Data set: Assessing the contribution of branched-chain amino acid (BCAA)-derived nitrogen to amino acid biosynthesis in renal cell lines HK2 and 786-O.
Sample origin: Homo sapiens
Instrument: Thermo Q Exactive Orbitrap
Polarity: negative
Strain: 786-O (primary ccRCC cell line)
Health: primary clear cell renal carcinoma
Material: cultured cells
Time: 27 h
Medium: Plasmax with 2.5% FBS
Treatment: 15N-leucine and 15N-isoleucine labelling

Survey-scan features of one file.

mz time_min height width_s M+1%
285.125 1.65 4.2e5 8 16
402.176 1.65 2.4e5 8 -
143.915 1.65 1.6e5 26 -
452.278 1.65 1.4e5 9 -
238.108 1.65 1.2e5 28 -
526.314 1.65 1.1e5 8 -
337.905 1.65 7.0e4 6 -
554.309 1.65 6.6e4 6 -
385.150 1.65 5.5e4 9 -
169.098 1.67 5.7e5 33 10
188.074 1.67 4.5e5 8 -
245.096 1.67 2.2e5 6 -
307.166 1.67 1.2e5 25 -
353.160 1.67 6.4e4 6 -
386.181 1.67 6.0e4 23 -
387.165 1.70 2.9e5 6 -
171.102 1.70 2.2e5 10 -
403.160 1.70 1.3e5 8 -
225.007 1.70 1.0e5 6 -
129.092 1.72 6.9e5 40 -
341.280 1.72 1.2e5 5 -
241.144 1.72 8.9e4 25 -
223.108 1.72 8.6e4 26 -
176.055 1.72 7.5e4 6 -
297.170 1.72 7.2e4 5 -
154.063 1.72 7.1e4 5 -
199.061 1.72 7.0e4 10 -
226.108 1.72 6.3e4 26 -
241.107 1.72 5.9e4 6 -
397.197 1.72 5.4e4 26 -
167.071 1.72 5.2e4 31 -
411.088 1.72 4.7e4 6 -
579.333 1.74 3.9e5 5 35
103.040 1.74 3.8e5 8 -
523.270 1.74 2.4e5 5 -
227.128 1.74 2.2e5 8 -
93.001 1.74 2.0e5 136 -
595.327 1.74 1.8e5 4 -
215.092 1.74 1.4e5 18 -
345.155 1.74 1.3e5 8 -
211.097 1.74 1.1e5 9 -
202.108 1.74 9.8e4 6 -
316.139 1.74 9.2e4 5 -
199.097 1.74 8.7e4 18 -
143.034 1.74 7.2e4 14 -
184.079 1.76 8.9e5 5 -
205.063 1.76 7.6e5 8 -
84.009 1.76 5.3e5 68 -
153.071 1.76 3.9e5 6 -
366.165 1.76 2.8e5 4 -
138.086 1.76 2.6e5 6 -
267.064 1.76 2.6e5 8 -
188.092 1.76 2.4e5 15 -
203.049 1.76 2.2e5 6 -
244.118 1.76 2.0e5 14 -
170.082 1.76 1.9e5 10 -
140.071 1.76 1.9e5 17 -
136.070 1.76 1.6e5 5 -
240.103 1.76 1.5e5 6 -
245.056 1.76 1.5e5 6 -
201.076 1.76 1.3e5 14 -
178.051 1.76 1.2e5 5 -
227.092 1.76 1.2e5 17 -
272.014 1.76 1.1e5 5 -
173.045 1.76 9.0e4 17 -
356.040 1.76 5.7e4 9 -
172.097 1.76 5.1e4 5 -
121.029 1.78 8.6e5 26 -
116.928 1.78 6.7e5 6 -
268.059 1.78 6.1e5 8 -
176.038 1.78 5.4e5 9 -
178.815 1.78 3.2e5 38 -
189.076 1.78 2.7e5 15 -
353.048 1.78 2.4e5 12 -
283.007 1.78 2.0e5 6 -
156.066 1.78 1.7e5 10 -
223.074 1.78 1.3e5 6 -
242.103 1.78 1.2e5 19 -
311.028 1.78 1.1e5 6 -
181.070 1.78 9.6e4 5 -
246.077 1.78 9.5e4 5 -
240.123 1.78 8.5e4 8 -
82.070 1.78 5.2e4 5 -
90.971 1.80 8.7e5 8 -
171.066 1.80 3.6e5 40 -
147.029 1.80 1.9e5 15 -
435.024 1.80 1.6e5 10 -
180.812 1.80 1.5e5 15 -
279.069 1.80 8.5e4 8 -
115.040 1.82 2.8e5 40 -
176.817 1.82 2.2e5 28 -
80.917 1.82 2.1e5 6 -
94.993 1.82 2.0e5 8 -
143.915 1.82 1.8e5 21 -
146.028 1.82 1.5e5 8 -
451.150 1.82 6.8e4 40 -
312.010 1.82 5.2e4 15 -
105.936 1.85 7.7e5 32 -
437.213 1.85 6.5e5 8 23
96.969 1.85 4.9e5 18 -
107.934 1.85 3.9e5 59 -
102.056 1.85 3.5e5 29 -
125.900 1.85 3.4e5 13 -
146.082 1.85 2.0e5 9 -
156.942 1.85 1.9e5 24 -
300.027 1.85 1.9e5 9 -
298.029 1.85 1.6e5 9 -
240.085 1.85 1.4e5 9 -
254.079 1.85 1.2e5 6 -
303.080 1.85 1.1e5 9 -
187.060 1.85 1.1e5 19 -
318.028 1.85 9.4e4 12 -
219.101 1.85 8.7e4 10 -
137.035 1.85 6.3e4 14 -
392.068 1.87 2.7e5 9 13
203.834 1.87 2.2e5 21 -
322.076 1.87 1.8e5 8 -
88.040 1.87 1.5e5 10 -
142.917 1.87 1.5e5 29 -
222.764 1.87 1.2e5 34 -
262.907 1.87 1.1e5 18 -
161.045 1.87 9.3e4 14 -
224.762 1.87 7.8e4 34 -
249.781 1.87 5.7e4 8 -
100.004 1.87 4.7e4 13 -
164.035 1.89 3.3e5 22 -
128.035 1.89 1.8e5 19 -
194.048 1.89 1.2e5 7 -
126.905 1.89 6.5e4 22 -
145.050 1.89 6.2e4 23 -
218.138 1.89 6.0e4 8 -
170.996 1.91 7.7e5 13 -
84.009 1.91 5.7e5 7 -
165.019 1.91 5.1e5 27 10
144.975 1.91 3.7e5 51 -
76.970 1.91 2.1e5 48 -
235.953 1.91 2.1e5 18 -
78.919 1.91 1.8e5 26 -
154.036 1.91 1.4e5 19 -
114.056 1.91 8.3e4 19 -
234.921 1.91 7.1e4 14 -
187.097 1.91 6.8e4 31 -
114.901 1.91 6.2e4 12 -
160.849 1.91 5.9e4 18 -
116.035 1.91 5.8e4 21 -
142.050 1.91 4.7e4 31 -
154.947 1.93 6.4e5 13 -
173.957 1.93 3.8e5 34 21
95.980 1.93 3.3e5 163 -
96.977 1.93 2.4e5 88 -
174.954 1.93 2.2e5 38 -
328.878 1.93 9.8e4 18 -
216.087 1.93 7.5e4 13 -
134.961 1.93 7.0e4 15 -
220.766 1.93 5.5e4 22 -
116.928 1.95 8.5e5 37 -
232.924 1.95 5.0e5 41 -
195.905 1.95 2.0e5 36 10
272.882 1.95 1.5e5 48 -
140.919 1.95 1.5e5 17 -
117.928 1.95 1.2e5 28 -
222.914 1.95 9.9e4 17 -
233.924 1.95 9.6e4 30 -
130.051 1.95 9.6e4 20 -
219.186 1.95 9.2e4 10 -
155.946 1.95 6.3e4 17 -
196.902 1.95 5.6e4 10 -
306.076 1.95 5.1e4 13 -
273.882 1.95 4.7e4 9 -
129.092 1.97 6.6e5 8 -
159.066 1.97 1.5e5 27 -
252.883 1.97 1.0e5 14 38
394.850 1.97 7.6e4 18 -
192.911 1.97 6.0e4 15 -
208.934 1.97 5.6e4 12 -
103.999 2.00 4.9e5 42 -
146.024 2.00 2.4e5 222 -
141.923 2.00 1.7e5 28 -
173.994 2.00 4.8e4 22 -
184.079 2.02 1.4e5 20 -
132.923 2.02 1.2e5 44 -
115.920 2.02 1.2e5 53 -
170.028 2.02 5.3e4 14 -
105.960 2.02 5.1e4 9 -
172.991 2.06 8.2e5 25 -
98.949 2.06 1.9e5 15 -
311.028 2.06 6.0e4 13 -
76.988 2.06 5.1e4 13 -
139.975 2.06 4.8e4 10 -
76.012 2.08 5.9e5 8 -
138.019 2.08 5.8e5 110 -
213.963 2.08 1.4e5 20 -
354.051 2.08 7.5e4 13 -
198.860 2.08 6.2e4 13 -
351.020 2.08 5.6e4 14 -
579.331 2.08 5.6e4 13 -
305.081 2.08 5.5e4 19 -
456.984 2.08 4.9e4 5 -
84.009 2.10 4.5e5 20 -
125.900 2.10 2.2e5 14 -
